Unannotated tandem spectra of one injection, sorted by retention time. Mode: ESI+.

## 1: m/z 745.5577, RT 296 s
297.064 : 3 / 391.163 : 5 / 401.220 : 3 / 409.188 : 12 / 410.180 : 5 / 503.284 : 4 / 521.303 : 15 / 522.313 : 7 / 549.278 : 3 / 567.362 : 3 / 572.338 : 3 / 591.442 : 3 / 633.432 : 44 / 634.440 : 21 / 635.456 : 4 / 686.441 : 3 / 745.557 : 100

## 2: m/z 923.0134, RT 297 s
248.917 : 9 / 250.921 : 6 / 256.962 : 7 / 299.918 : 5 / 319.936 : 12 / 321.930 : 22 / 339.936 : 10 / 341.939 : 17 / 360.934 : 6 / 411.955 : 6 / 431.950 : 12 / 433.934 : 21 / 451.949 : 6 / 453.947 : 12 / 454.939 : 9 / 486.359 : 8 / 545.957 : 19 / 565.958 : 46 / 566.956 : 12 / 567.349 : 6 / 657.972 : 13 / 675.972 : 11 / 677.979 : 50 / 678.979 : 12 / 789.989 : 100 / 790.996 : 10 / 807.991 : 5 / 923.013 : 91

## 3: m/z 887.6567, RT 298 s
219.176 : 6 / 365.177 : 6 / 439.144 : 9 / 477.203 : 5 / 509.890 : 7 / 551.276 : 11 / 552.260 : 5 / 589.347 : 8 / 605.336 : 6 / 607.339 : 9 / 645.376 : 13 / 657.419 : 7 / 663.407 : 23 / 664.399 : 6 / 665.406 : 5 / 775.535 : 39 / 776.536 : 16 / 810.714 : 7 / 883.531 : 49 / 884.540 : 93 / 885.536 : 38 / 887.662 : 100

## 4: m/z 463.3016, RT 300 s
157.049 : 2 / 295.128 : 1 / 351.176 : 13 / 352.181 : 3 / 353.190 : 1 / 407.245 : 2 / 460.341 : 2 / 461.341 : 1 / 463.302 : 100

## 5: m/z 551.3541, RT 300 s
137.057 : 8 / 161.061 : 4 / 165.062 : 4 / 183.066 : 9 / 225.081 : 5 / 276.137 : 4 / 377.189 : 12 / 378.198 : 8 / 379.212 : 5 / 437.221 : 17 / 439.233 : 16 / 440.238 : 5 / 489.321 : 26 / 490.334 : 7 / 491.333 : 4 / 496.151 : 4 / 547.393 : 9 / 548.369 : 6 / 549.338 : 100 / 551.356 : 88

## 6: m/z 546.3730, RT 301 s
137.057 : 2 / 165.059 : 6 / 179.081 : 2 / 183.067 : 10 / 225.077 : 3 / 361.231 : 2 / 377.193 : 5 / 378.184 : 4 / 432.236 : 5 / 434.246 : 24 / 435.258 : 4 / 437.213 : 12 / 463.305 : 3 / 486.339 : 2 / 489.320 : 17 / 490.320 : 7 / 491.321 : 6 / 543.423 : 21 / 544.371 : 22 / 546.373 : 100

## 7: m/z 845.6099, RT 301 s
235.099 : 10 / 279.087 : 11 / 297.098 : 5 / 305.179 : 3 / 449.217 : 9 / 493.332 : 4 / 509.226 : 7 / 561.339 : 15 / 562.338 : 5 / 604.444 : 6 / 618.399 : 8 / 619.390 : 3 / 621.354 : 16 / 622.372 : 4 / 673.464 : 14 / 674.458 : 6 / 730.526 : 11 / 731.530 : 9 / 733.487 : 26 / 734.499 : 15 / 735.500 : 4 / 785.591 : 16 / 786.586 : 12 / 787.600 : 7 / 807.997 : 5 / 842.643 : 28 / 843.650 : 14 / 845.612 : 100

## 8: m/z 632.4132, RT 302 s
158.969 : 7 / 266.138 : 13 / 288.117 : 20 / 292.146 : 7 / 307.151 : 12 / 308.164 : 7 / 319.189 : 7 / 415.116 : 9 / 460.268 : 14 / 464.296 : 9 / 491.349 : 10 / 518.263 : 12 / 547.425 : 7 / 563.337 : 7 / 564.367 : 8 / 567.363 : 32 / 568.338 : 16 / 570.368 : 19 / 571.388 : 11 / 572.407 : 8 / 573.374 : 12 / 575.333 : 7 / 578.318 : 8 / 599.428 : 10 / 629.097 : 11 / 629.420 : 17 / 630.397 : 21 / 632.406 : 100

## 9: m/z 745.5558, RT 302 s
249.151 : 3 / 379.222 : 7 / 391.175 : 3 / 409.177 : 8 / 410.189 : 4 / 421.234 : 3 / 459.311 : 3 / 465.322 : 3 / 477.313 : 4 / 491.337 : 5 / 521.309 : 20 / 522.303 : 7 / 523.327 : 3 / 538.803 : 3 / 551.374 : 3 / 589.438 : 2 / 625.440 : 7 / 633.432 : 35 / 634.425 : 15 / 635.435 : 3 / 674.388 : 2 / 685.477 : 7 / 686.480 : 7 / 742.540 : 4 / 745.557 : 100

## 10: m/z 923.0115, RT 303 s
228.903 : 6 / 229.927 : 9 / 248.916 : 6 / 299.938 : 6 / 319.935 : 12 / 321.926 : 27 / 339.940 : 10 / 341.937 : 13 / 433.943 : 15 / 451.961 : 6 / 453.945 : 17 / 454.935 : 12 / 486.359 : 5 / 545.957 : 10 / 563.964 : 9 / 565.962 : 30 / 566.962 : 5 / 567.339 : 5 / 575.419 : 10 / 655.959 : 7 / 657.959 : 21 / 677.981 : 61 / 678.969 : 13 / 769.977 : 5 / 789.989 : 100 / 790.993 : 12 / 807.999 : 6 / 923.009 : 78

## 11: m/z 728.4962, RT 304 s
273.145 : 5 / 291.171 : 4 / 300.159 : 11 / 318.162 : 6 / 328.155 : 6 / 346.170 : 24 / 364.172 : 7 / 374.230 : 6 / 404.898 : 5 / 420.243 : 10 / 558.060 : 5 / 558.328 : 4 / 567.344 : 6 / 610.414 : 5 / 614.373 : 4 / 670.428 : 43 / 671.451 : 15 / 672.447 : 14 / 685.441 : 28 / 687.441 : 5 / 728.498 : 100

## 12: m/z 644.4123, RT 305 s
228.137 : 7 / 234.150 : 10 / 246.150 : 9 / 256.130 : 14 / 262.144 : 7 / 274.142 : 8 / 280.155 : 16 / 292.160 : 7 / 302.141 : 13 / 320.151 : 25 / 321.151 : 8 / 362.158 : 7 / 416.204 : 6 / 422.174 : 4 / 472.264 : 27 / 473.271 : 7 / 474.286 : 16 / 528.327 : 7 / 529.321 : 5 / 532.281 : 7 / 533.287 : 5 / 534.303 : 18 / 535.312 : 9 / 584.389 : 52 / 585.396 : 20 / 586.406 : 44 / 587.404 : 8 / 644.415 : 100

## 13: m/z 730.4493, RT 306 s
243.124 : 10 / 254.161 : 13 / 255.137 : 10 / 260.172 : 10 / 282.156 : 14 / 300.158 : 20 / 306.171 : 17 / 318.172 : 25 / 346.164 : 26 / 364.178 : 12 / 498.282 : 17 / 500.287 : 11 / 555.334 : 13 / 558.311 : 31 / 560.314 : 12 / 610.401 : 27 / 611.406 : 11 / 612.409 : 13 / 614.368 : 22 / 618.311 : 11 / 620.342 : 13 / 670.425 : 34 / 671.435 : 27 / 672.440 : 38 / 673.440 : 11 / 686.434 : 18 / 728.495 : 42 / 730.452 : 100

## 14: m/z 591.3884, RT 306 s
280.903 : 1 / 349.129 : 2 / 367.139 : 3 / 461.247 : 3 / 478.277 : 1 / 479.260 : 18 / 480.270 : 4 / 551.332 : 1 / 589.417 : 2 / 591.386 : 100

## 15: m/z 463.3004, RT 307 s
179.026 : 6 / 290.148 : 6 / 306.218 : 3 / 351.181 : 42 / 403.279 : 6 / 460.344 : 6 / 463.302 : 100

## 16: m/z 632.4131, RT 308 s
194.121 : 11 / 205.130 : 18 / 237.142 : 8 / 248.128 : 47 / 249.144 : 11 / 266.138 : 41 / 270.090 : 8 / 284.148 : 30 / 293.173 : 100 / 294.177 : 20 / 305.171 : 8 / 319.192 : 12 / 365.201 : 10 / 391.222 : 8 / 396.274 : 7 / 460.262 : 30 / 477.314 : 37 / 478.312 : 9 / 491.331 : 14 / 492.332 : 13 / 503.335 : 9 / 520.293 : 9 / 521.299 : 8 / 561.390 : 13 / 563.345 : 18 / 567.355 : 12 / 573.385 : 10 / 632.407 : 92

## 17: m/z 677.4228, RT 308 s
207.111 : 2 / 233.079 : 3 / 235.088 : 4 / 279.087 : 14 / 297.098 : 4 / 393.144 : 9 / 449.208 : 2 / 453.169 : 4 / 489.429 : 3 / 491.230 : 4 / 505.274 : 40 / 506.280 : 7 / 547.282 : 4 / 561.341 : 10 / 562.342 : 4 / 563.328 : 2 / 565.296 : 17 / 566.300 : 7 / 567.318 : 3 / 613.386 : 5 / 617.401 : 55 / 618.400 : 22 / 619.400 : 8 / 637.599 : 3 / 674.457 : 8 / 674.975 : 3 / 675.459 : 7 / 677.422 : 100

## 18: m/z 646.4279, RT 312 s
216.139 : 6 / 217.148 : 4 / 234.144 : 4 / 244.131 : 6 / 262.147 : 15 / 280.157 : 16 / 281.158 : 4 / 283.110 : 6 / 298.172 : 6 / 302.140 : 5 / 362.154 : 4 / 412.259 : 4 / 414.262 : 18 / 472.266 : 4 / 473.266 : 5 / 474.282 : 18 / 475.283 : 7 / 477.306 : 8 / 478.325 : 14 / 479.326 : 5 / 526.388 : 10 / 534.306 : 14 / 584.390 : 7 / 586.407 : 53 / 587.413 : 9 / 589.376 : 5 / 644.411 : 23 / 646.430 : 100

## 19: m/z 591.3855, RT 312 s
136.109 : 23 / 255.154 : 8 / 367.142 : 6 / 375.761 : 9 / 461.248 : 17 / 462.273 : 7 / 477.318 : 12 / 479.263 : 34 / 480.273 : 10 / 481.275 : 8 / 517.309 : 8 / 587.464 : 8 / 589.407 : 9 / 591.392 : 100

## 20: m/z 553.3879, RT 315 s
279.154 : 13 / 290.050 : 6 / 298.336 : 9 / 313.173 : 14 / 314.190 : 15 / 331.164 : 12 / 391.283 : 100 / 392.290 : 8 / 402.168 : 5 / 413.260 : 7 / 414.278 : 7 / 443.290 : 29 / 514.315 : 4 / 549.376 : 9 / 550.628 : 54 / 551.338 : 6 / 551.628 : 37 / 553.393 : 6

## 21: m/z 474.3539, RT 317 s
153.053 : 6 / 171.060 : 7 / 249.076 : 7 / 305.164 : 4 / 306.130 : 4 / 360.218 : 15 / 361.196 : 9 / 362.237 : 28 / 363.231 : 7 / 365.192 : 28 / 366.189 : 4 / 413.263 : 8 / 414.268 : 7 / 417.297 : 11 / 418.295 : 3 / 472.342 : 11 / 474.353 : 100

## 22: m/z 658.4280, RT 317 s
150.130 : 3 / 219.135 : 4 / 228.143 : 8 / 246.150 : 12 / 247.145 : 4 / 256.136 : 5 / 257.132 : 3 / 274.147 : 14 / 275.149 : 3 / 292.158 : 23 / 293.157 : 3 / 310.168 : 8 / 314.135 : 7 / 334.167 : 2 / 374.158 : 8 / 426.263 : 15 / 427.264 : 3 / 486.284 : 22 / 487.290 : 7 / 488.293 : 3 / 538.390 : 8 / 539.388 : 4 / 546.302 : 13 / 547.302 : 5 / 598.408 : 37 / 599.412 : 13 / 600.414 : 3 / 658.429 : 100

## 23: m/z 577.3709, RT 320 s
248.110 : 12 / 307.211 : 7 / 331.233 : 13 / 359.265 : 6 / 391.278 : 9 / 400.243 : 9 / 401.269 : 10 / 409.182 : 8 / 453.328 : 11 / 460.270 : 10 / 461.288 : 21 / 462.292 : 24 / 463.299 : 12 / 465.254 : 20 / 466.240 : 11 / 467.263 : 40 / 468.275 : 6 / 513.373 : 20 / 514.380 : 7 / 515.382 : 8 / 518.421 : 6 / 522.312 : 10 / 573.404 : 44 / 574.412 : 100 / 575.413 : 20 / 577.372 : 79

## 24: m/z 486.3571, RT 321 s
262.106 : 5 / 374.230 : 32 / 375.237 : 4 / 376.228 : 1 / 486.354 : 100

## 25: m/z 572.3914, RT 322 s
202.121 : 5 / 203.131 : 4 / 220.135 : 3 / 247.102 : 6 / 248.134 : 2 / 266.139 : 7 / 288.115 : 14 / 304.051 : 4 / 317.171 : 7 / 331.230 : 2 / 360.212 : 4 / 391.283 : 3 / 400.245 : 19 / 401.260 : 5 / 402.255 : 3 / 443.295 : 2 / 455.352 : 4 / 460.264 : 31 / 461.277 : 5 / 512.369 : 27 / 513.370 : 8 / 535.321 : 2 / 569.592 : 2 / 570.392 : 3 / 572.390 : 100

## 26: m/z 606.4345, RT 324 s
189.130 : 4 / 217.120 : 10 / 218.123 : 7 / 258.152 : 19 / 259.153 : 9 / 261.125 : 4 / 276.160 : 27 / 277.162 : 7 / 281.098 : 4 / 304.152 : 5 / 309.278 : 4 / 322.174 : 6 / 323.172 : 9 / 336.180 : 21 / 337.178 : 5 / 364.242 : 17 / 365.243 : 6 / 382.180 : 9 / 392.238 : 9 / 393.225 : 4 / 420.803 : 4 / 434.283 : 11 / 448.302 : 5 / 494.307 : 35 / 495.313 : 10 / 554.707 : 4 / 565.432 : 4 / 606.431 : 100

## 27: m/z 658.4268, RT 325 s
223.146 : 29 / 269.153 : 41 / 270.150 : 9 / 305.144 : 8 / 331.201 : 9 / 335.199 : 13 / 353.211 : 30 / 357.247 : 19 / 375.193 : 9 / 381.274 : 32 / 386.238 : 9 / 417.273 : 8 / 443.330 : 27 / 465.337 : 28 / 487.313 : 27 / 488.316 : 9 / 547.327 : 14 / 577.461 : 36 / 578.457 : 10 / 579.464 : 8 / 591.383 : 11 / 592.406 : 7 / 598.403 : 14 / 599.435 : 100 / 599.678 : 8 / 600.441 : 34 / 601.435 : 12 / 656.437 : 8

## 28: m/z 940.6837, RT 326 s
219.181 : 17 / 256.180 : 13 / 282.153 : 24 / 284.159 : 25 / 300.155 : 16 / 310.142 : 15 / 328.152 : 16 / 374.161 : 34 / 375.164 : 24 / 403.281 : 26 / 414.160 : 15 / 432.153 : 19 / 501.320 : 26 / 526.272 : 21 / 544.283 : 100 / 545.289 : 36 / 586.313 : 19 / 639.406 : 15 / 656.411 : 87 / 657.423 : 31 / 661.417 : 30 / 717.436 : 14 / 768.531 : 66 / 769.547 : 34 / 828.567 : 16 / 875.579 : 15 / 880.664 : 60 / 881.669 : 50

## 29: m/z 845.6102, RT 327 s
189.094 : 3 / 207.102 : 4 / 235.099 : 2 / 261.081 : 4 / 279.087 : 24 / 280.096 : 4 / 297.100 : 11 / 431.201 : 2 / 449.212 : 10 / 491.226 : 3 / 509.234 : 2 / 561.337 : 19 / 562.338 : 9 / 618.393 : 4 / 621.359 : 8 / 622.359 : 2 / 673.464 : 23 / 674.470 : 8 / 675.470 : 3 / 730.522 : 6 / 733.484 : 18 / 734.488 : 8 / 785.590 : 26 / 786.590 : 11 / 787.594 : 4 / 842.647 : 10 / 843.647 : 8 / 845.612 : 100

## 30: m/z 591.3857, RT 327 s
139.080 : 1 / 167.073 : 1 / 195.066 : 1 / 211.059 : 2 / 213.077 : 3 / 229.073 : 1 / 267.119 : 1 / 285.135 : 3 / 309.126 : 1 / 322.209 : 1 / 367.142 : 2 / 368.137 : 1 / 369.147 : 1 / 405.183 : 2 / 419.236 : 2 / 421.251 : 2 / 423.205 : 1 / 479.258 : 18 / 480.268 : 5 / 481.274 : 11 / 482.282 : 2 / 531.368 : 3 / 533.382 : 5 / 534.376 : 1 / 535.316 : 3 / 536.318 : 1 / 589.419 : 1 / 591.388 : 100

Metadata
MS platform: micrOTOF-Q II
Preparation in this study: Swabs soaked in ethyl acetate used to sample plant surfaces and soil; extracts analysed by LC-MS on a micrOTOF-Q II.
Study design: A tomato plant grown in a garden was swabbed with ethyl acetate soaked swabs at stems, branches, leaves and surrounding soil.
Dose: 10 uM
Run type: standard
Material: standard mix in methanol
Data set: Tomato Plant 3D Swabs with controls
MassIVE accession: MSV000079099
